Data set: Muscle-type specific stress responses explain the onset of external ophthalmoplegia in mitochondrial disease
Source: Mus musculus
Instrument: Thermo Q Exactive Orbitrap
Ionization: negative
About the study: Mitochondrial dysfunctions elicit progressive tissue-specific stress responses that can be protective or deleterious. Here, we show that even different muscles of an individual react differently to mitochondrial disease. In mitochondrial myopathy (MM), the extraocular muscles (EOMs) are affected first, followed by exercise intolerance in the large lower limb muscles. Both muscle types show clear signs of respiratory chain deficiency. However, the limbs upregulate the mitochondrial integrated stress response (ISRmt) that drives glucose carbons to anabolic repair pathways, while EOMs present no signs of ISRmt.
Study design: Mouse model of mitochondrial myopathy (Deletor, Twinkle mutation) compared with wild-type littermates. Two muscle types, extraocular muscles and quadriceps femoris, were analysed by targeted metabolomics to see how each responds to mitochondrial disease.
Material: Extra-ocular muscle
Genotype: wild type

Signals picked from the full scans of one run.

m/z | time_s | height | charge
533.186 | 324 | 1.9e6 | -
135.044 | 324 | 9.2e5 | -
134.041 | 324 | 3.4e5 | -
241.217 | 324 | 1.6e5 | -
107.061 | 326 | 3.8e5 | -
534.189 | 327 | 4.6e5 | -
362.087 | 327 | 2.2e5 | -
103.040 | 328 | 2.0e6 | -
134.052 | 328 | 3.2e5 | -
213.078 | 328 | 2.6e5 | -
60.021 | 328 | 1.9e5 | -
60.980 | 329 | 3.9e6 | -
142.051 | 329 | 1.9e5 | -
61.006 | 330 | 4.1e6 | -
89.021 | 330 | 8.2e5 | -
94.991 | 332 | 4.9e5 | -
417.117 | 333 | 2.9e5 | -
356.121 | 333 | 1.8e5 | -
169.098 | 333 | 1.7e5 | -
129.074 | 333 | 1.5e5 | -
60.998 | 335 | 8.7e5 | -
196.029 | 335 | 7.7e5 | -
315.085 | 335 | 3.8e5 | -
62.997 | 336 | 4.9e6 | -
73.030 | 336 | 2.8e5 | -
239.044 | 337 | 5.2e5 | -
181.051 | 339 | 1.2e6 | -
93.035 | 340 | 2.0e5 | -
178.018 | 341 | 6.0e5 | -
60.942 | 343 | 3.8e5 | -
61.005 | 346 | 4.1e6 | -
89.047 | 347 | 2.4e6 | -
89.002 | 347 | 2.0e6 | -
160.062 | 347 | 3.7e5 | -
101.025 | 348 | 3.7e5 | -
89.022 | 352 | 4.4e6 | -
89.016 | 352 | 9.7e5 | -
60.981 | 354 | 3.2e6 | -
221.012 | 354 | 3.2e5 | -
89.033 | 356 | 7.4e5 | -
89.003 | 357 | 4.0e6 | -
186.046 | 357 | 2.3e6 | -
188.045 | 357 | 7.4e5 | -
61.012 | 357 | 3.4e5 | -
89.029 | 360 | 1.9e6 | -
169.098 | 361 | 1.9e5 | -
112.052 | 362 | 2.0e6 | -
179.056 | 362 | 9.6e5 | -
71.014 | 363 | 9.3e5 | -
253.129 | 363 | 2.9e5 | -
61.006 | 364 | 3.1e6 | -
89.033 | 364 | 9.4e5 | -
89.047 | 366 | 4.8e6 | -
89.016 | 366 | 1.5e6 | -
87.009 | 366 | 1.1e6 | -
89.034 | 366 | 9.7e5 | -
61.005 | 367 | 3.9e6 | -
60.988 | 367 | 1.1e6 | -
199.038 | 367 | 3.7e5 | -
236.005 | 373 | 3.1e5 | -
117.056 | 373 | 2.4e5 | -
143.071 | 373 | 1.9e5 | -
101.025 | 374 | 4.0e5 | -
306.058 | 375 | 3.0e6 | 1
94.981 | 375 | 1.1e6 | -
91.040 | 376 | 2.7e6 | -
342.122 | 376 | 2.1e5 | -
62.997 | 377 | 4.7e6 | -
61.005 | 377 | 4.6e6 | -
60.988 | 377 | 1.0e6 | -
339.051 | 377 | 8.8e5 | -
435.089 | 378 | 7.4e5 | -
117.020 | 378 | 2.3e5 | -
135.061 | 380 | 4.2e5 | -
147.045 | 380 | 2.5e5 | -
241.217 | 380 | 1.7e5 | -
126.905 | 381 | 8.7e5 | -
244.065 | 381 | 4.4e5 | -
289.140 | 381 | 4.2e5 | -
62.997 | 382 | 4.6e6 | -
225.098 | 382 | 5.7e5 | -
129.031 | 382 | 4.6e5 | -
116.072 | 382 | 2.6e5 | -
169.098 | 382 | 1.6e5 | -
103.040 | 383 | 8.9e5 | -
408.141 | 383 | 8.1e5 | -
72.993 | 383 | 4.9e5 | -
198.062 | 383 | 3.9e5 | -
69.034 | 383 | 2.5e5 | -
413.087 | 383 | 2.2e5 | -
199.170 | 383 | 1.8e5 | -
243.062 | 384 | 4.4e6 | -
169.018 | 384 | 3.1e6 | -
487.132 | 384 | 6.3e5 | -
252.066 | 384 | 4.0e5 | -
135.062 | 384 | 3.9e5 | -
135.024 | 384 | 3.6e5 | -
101.061 | 384 | 3.0e5 | -
161.057 | 384 | 3.0e5 | -
436.093 | 384 | 1.6e5 | -
140.986 | 384 | 1.4e5 | -
129.019 | 385 | 3.6e6 | -
87.045 | 385 | 3.4e6 | 1
271.140 | 385 | 4.7e5 | -
279.039 | 385 | 4.0e5 | -
279.126 | 385 | 3.8e5 | -
135.109 | 385 | 3.4e5 | -
300.145 | 385 | 2.2e5 | -
149.046 | 385 | 1.9e5 | -
60.998 | 387 | 1.2e6 | -
119.035 | 387 | 8.4e5 | -
135.061 | 387 | 6.3e5 | -
135.072 | 387 | 4.6e5 | -
135.026 | 387 | 3.0e5 | -
171.043 | 387 | 2.6e5 | -
195.087 | 387 | 2.0e5 | -
193.024 | 387 | 2.0e5 | -
59.014 | 388 | 4.8e6 | -
61.006 | 388 | 4.5e6 | -
152.002 | 388 | 4.4e6 | -
60.987 | 388 | 1.1e6 | -
85.030 | 388 | 1.1e6 | -
196.083 | 388 | 1.1e6 | -
71.014 | 388 | 1.1e6 | -
396.072 | 388 | 7.3e5 | -
58.006 | 388 | 3.2e5 | -
129.092 | 388 | 2.8e5 | -
245.078 | 388 | 2.2e5 | -
265.148 | 388 | 2.0e5 | -
136.072 | 388 | 1.7e5 | -
55.019 | 388 | 1.6e5 | -
235.039 | 388 | 1.5e5 | -
179.056 | 389 | 7.5e5 | -
328.045 | 389 | 6.8e5 | -
116.036 | 389 | 5.9e5 | -
135.107 | 389 | 3.6e5 | -
153.998 | 391 | 1.7e5 | -
61.006 | 392 | 4.0e6 | -
122.976 | 392 | 5.4e5 | -
285.270 | 392 | 1.5e5 | -
60.980 | 394 | 4.3e6 | -
60.997 | 394 | 9.4e5 | -
173.009 | 394 | 1.8e5 | -
360.072 | 395 | 2.3e5 | -
86.025 | 396 | 1.0e5 | -
379.101 | 397 | 3.3e5 | -
147.066 | 397 | 2.2e5 | -
61.006 | 398 | 4.2e6 | -
61.006 | 401 | 4.6e6 | -
62.997 | 401 | 4.5e6 | -
75.009 | 401 | 2.4e5 | -
213.078 | 401 | 2.0e5 | -
60.981 | 403 | 4.6e6 | -
60.010 | 403 | 3.4e5 | -
372.105 | 403 | 3.1e5 | -
335.079 | 403 | 2.4e5 | -
61.006 | 404 | 4.7e6 | -
169.098 | 404 | 1.6e5 | -
89.047 | 405 | 1.4e5 | -
136.028 | 409 | 3.9e5 | -
140.986 | 409 | 1.6e5 | -
59.025 | 411 | 1.1e6 | -
117.020 | 411 | 1.7e5 | -
60.980 | 412 | 3.9e6 | -
61.005 | 412 | 3.3e6 | -
60.998 | 413 | 1.2e6 | -
155.010 | 413 | 2.6e5 | -
59.996 | 413 | 2.1e5 | -
379.056 | 413 | 1.6e5 | -
60.981 | 415 | 4.7e6 | -
264.074 | 415 | 2.9e5 | -
193.072 | 417 | 1.0e6 | 1
192.023 | 417 | 6.5e5 | -
130.087 | 417 | 3.3e5 | -
189.088 | 417 | 3.2e5 | -
195.044 | 417 | 3.0e5 | -
91.649 | 417 | 1.1e5 | -
129.019 | 418 | 3.9e6 | 1
59.025 | 418 | 2.9e6 | -
103.015 | 419 | 2.8e6 | -
100.053 | 422 | 3.3e5 | -
135.069 | 422 | 1.7e5 | -
62.013 | 422 | 1.6e5 | -
297.243 | 422 | 1.6e5 | -
60.980 | 423 | 4.6e6 | -
59.025 | 423 | 3.3e6 | -
60.998 | 423 | 1.2e6 | -
217.083 | 423 | 2.1e5 | -
201.113 | 424 | 1.1e6 | -
102.056 | 425 | 1.8e5 | -
357.089 | 426 | 6.7e5 | -
61.006 | 427 | 4.7e6 | -
235.082 | 427 | 1.3e6 | 1
182.049 | 427 | 2.6e5 | -
144.030 | 427 | 1.9e5 | -
99.009 | 427 | 1.7e5 | -
96.970 | 429 | 2.0e5 | -
61.006 | 430 | 2.1e6 | -
178.041 | 430 | 2.4e5 | -
169.098 | 430 | 1.9e5 | -
171.103 | 430 | 1.2e5 | -
369.061 | 432 | 2.7e5 | -
129.019 | 433 | 3.3e6 | -
199.170 | 433 | 2.0e5 | -
171.139 | 434 | 2.4e5 | -
245.139 | 434 | 1.9e5 | -
73.030 | 434 | 1.5e5 | -
383.047 | 436 | 3.1e5 | -
61.006 | 437 | 4.9e6 | -
193.024 | 437 | 1.9e5 | -
164.065 | 437 | 1.7e5 | -
317.019 | 438 | 7.8e5 | -
143.046 | 439 | 3.7e5 | -
86.025 | 439 | 1.4e5 | -
100.041 | 439 | 1.2e5 | -
89.002 | 440 | 1.1e5 | -
299.008 | 441 | 1.6e5 | -
187.072 | 443 | 2.1e5 | -
61.006 | 444 | 3.0e6 | -
119.035 | 444 | 5.7e5 | -
60.022 | 444 | 1.6e5 | -
126.996 | 444 | 1.2e5 | -
146.046 | 445 | 8.9e5 | -
99.009 | 445 | 1.3e5 | -
111.009 | 446 | 1.1e5 | -
61.005 | 450 | 3.8e6 | -
199.170 | 450 | 1.4e5 | -
61.006 | 452 | 4.7e6 | -
189.040 | 452 | 9.5e5 | -
164.065 | 452 | 1.2e5 | -
202.108 | 454 | 7.8e5 | -
59.014 | 457 | 2.2e6 | -
160.098 | 457 | 7.8e5 | -
317.101 | 457 | 2.0e5 | -
158.119 | 458 | 6.4e5 | -
204.088 | 458 | 4.4e5 | -
220.119 | 458 | 1.6e5 | -
115.004 | 459 | 1.3e6 | -
264.109 | 459 | 6.9e5 | -
179.056 | 460 | 2.4e5 | -
241.217 | 460 | 1.1e5 | -
60.998 | 465 | 1.4e6 | -
60.988 | 465 | 1.3e6 | -
61.006 | 466 | 3.9e6 | -
61.006 | 467 | 4.9e6 | -
60.981 | 467 | 2.6e6 | -
185.022 | 467 | 5.3e5 | -
117.020 | 467 | 1.6e5 | -
75.009 | 468 | 2.0e6 | -
60.980 | 469 | 4.6e6 | -
61.005 | 469 | 4.3e6 | -
116.072 | 469 | 5.4e5 | -
62.013 | 469 | 2.4e5 | -
149.045 | 469 | 2.3e5 | -
241.217 | 469 | 1.5e5 | -
161.046 | 469 | 1.2e5 | -
178.072 | 470 | 7.0e5 | -
470.189 | 470 | 5.5e5 | -
267.088 | 472 | 2.8e5 | -
269.078 | 473 | 5.3e5 | -
213.078 | 473 | 2.0e5 | -
136.035 | 474 | 6.8e5 | -
384.153 | 475 | 7.2e5 | -
268.070 | 475 | 6.5e5 | -
96.970 | 475 | 1.6e5 | -
535.154 | 476 | 3.2e6 | 1
652.235 | 476 | 1.9e5 | -
59.464 | 476 | 1.4e5 | -
61.012 | 477 | 3.1e5 | -
266.957 | 479 | 1.8e5 | -
91.649 | 479 | 1.2e5 | -
267.058 | 480 | 3.7e5 | -
803.239 | 480 | 2.8e5 | -
136.028 | 480 | 1.8e5 | -
154.087 | 480 | 1.5e5 | -
136.070 | 481 | 2.2e5 | -
162.077 | 482 | 5.4e5 | -
163.061 | 484 | 1.9e6 | 1
266.959 | 484 | 1.3e5 | -
148.044 | 486 | 2.9e6 | -
132.030 | 486 | 3.1e5 | -
150.040 | 486 | 1.5e5 | -
155.046 | 488 | 1.8e5 | -
165.027 | 489 | 2.8e5 | -
114.056 | 489 | 1.1e5 | -
467.119 | 491 | 4.3e5 | -
60.995 | 493 | 4.8e6 | -
137.036 | 493 | 8.9e5 | -
213.078 | 493 | 1.5e5 | -
61.006 | 494 | 4.1e6 | -
154.088 | 494 | 1.9e5 | -
331.061 | 495 | 9.7e5 | 1
391.065 | 496 | 4.9e5 | -
399.083 | 496 | 2.5e5 | -
86.025 | 496 | 1.5e5 | -
202.109 | 497 | 2.3e5 | -
61.006 | 498 | 1.8e6 | -
151.026 | 498 | 1.6e6 | -
199.033 | 498 | 2.1e5 | -
217.108 | 500 | 2.2e5 | -
199.171 | 500 | 1.8e5 | -
127.077 | 503 | 1.8e5 | -
351.072 | 504 | 3.4e5 | -
134.047 | 504 | 1.5e5 | -
259.130 | 505 | 1.6e5 | -
103.041 | 505 | 1.5e5 | -
171.066 | 507 | 1.1e6 | -
297.244 | 507 | 1.8e5 | -
203.083 | 508 | 3.3e6 | 1
201.077 | 509 | 2.8e5 | -
428.143 | 510 | 2.4e5 | -
149.046 | 510 | 1.9e5 | -
152.996 | 511 | 1.3e6 | -
64.001 | 511 | 1.7e5 | -
136.040 | 512 | 4.8e5 | -
152.023 | 512 | 3.2e5 | -
303.060 | 514 | 2.6e5 | -
175.073 | 514 | 1.7e5 | -
197.024 | 514 | 1.4e5 | -
60.981 | 515 | 4.7e6 | -
163.061 | 516 | 2.4e6 | 1
187.098 | 517 | 8.8e5 | -
222.098 | 517 | 3.8e5 | -
155.012 | 517 | 1.4e5 | -
196.029 | 518 | 9.1e5 | -
156.013 | 518 | 2.6e5 | -
343.054 | 519 | 2.6e5 | -
209.030 | 519 | 2.1e5 | -
190.036 | 519 | 2.1e5 | -
61.006 | 521 | 3.8e6 | -
105.020 | 521 | 6.6e5 | -
175.073 | 521 | 2.5e5 | -
169.098 | 523 | 3.2e5 | -
242.078 | 525 | 1.4e6 | -
90.972 | 525 | 1.8e5 | -
62.013 | 526 | 2.2e5 | -
146.082 | 529 | 1.5e5 | -
243.062 | 531 | 6.0e5 | -
179.056 | 531 | 5.1e5 | -
143.071 | 531 | 1.6e5 | -
119.035 | 531 | 1.4e5 | -
91.649 | 531 | 1.1e5 | -
60.981 | 532 | 3.6e6 | -
80.917 | 535 | 8.1e5 | -
78.919 | 535 | 7.6e5 | -
60.999 | 536 | 8.5e5 | -
117.020 | 536 | 2.4e5 | -
62.013 | 537 | 3.2e5 | -
272.944 | 537 | 3.0e5 | -
217.108 | 537 | 3.0e5 | -
59.997 | 537 | 2.8e5 | -
270.946 | 538 | 3.4e5 | -
73.030 | 538 | 2.2e5 | -
166.054 | 539 | 1.6e6 | -
140.919 | 540 | 3.3e5 | -
149.046 | 540 | 2.1e5 | -
142.917 | 542 | 3.2e5 | -
75.009 | 542 | 2.3e5 | -
166.018 | 544 | 3.9e5 | -
59.985 | 544 | 3.6e5 | -
199.170 | 544 | 2.0e5 | -
391.571 | 545 | 5.7e5 | -
215.093 | 545 | 3.1e5 | -
233.078 | 545 | 2.3e5 | -
60.980 | 546 | 1.5e6 | -
784.154 | 546 | 4.4e5 | -
71.014 | 550 | 2.2e5 | -
252.066 | 552 | 2.9e5 | -
90.972 | 552 | 2.8e5 | -
96.970 | 553 | 3.1e6 | -
168.078 | 553 | 4.3e5 | -
586.096 | 555 | 3.8e5 | -
59.014 | 556 | 1.5e6 | -
213.078 | 556 | 2.2e5 | -
151.061 | 557 | 4.9e5 | -
85.030 | 557 | 4.0e5 | -
292.544 | 557 | 2.5e5 | -
129.056 | 558 | 5.5e5 | -
203.093 | 558 | 2.3e5 | -
283.068 | 560 | 3.0e5 | -
181.029 | 562 | 1.4e6 | -
114.056 | 563 | 2.1e6 | -
287.052 | 564 | 6.1e5 | -
187.038 | 565 | 7.6e5 | -
163.025 | 565 | 4.3e5 | -
208.986 | 565 | 3.4e5 | -
189.035 | 565 | 3.1e5 | -
226.012 | 565 | 2.6e5 | -
187.109 | 565 | 2.6e5 | -
189.004 | 565 | 2.4e5 | -
226.996 | 566 | 1.3e6 | -
173.082 | 566 | 1.2e6 | -
228.993 | 566 | 4.8e5 | -
173.009 | 567 | 1.3e6 | -
217.108 | 567 | 3.2e5 | -
305.045 | 567 | 2.5e5 | -
119.035 | 567 | 1.9e5 | -
170.833 | 567 | 1.7e5 | -
197.808 | 569 | 1.8e6 | -
282.084 | 569 | 8.8e5 | -
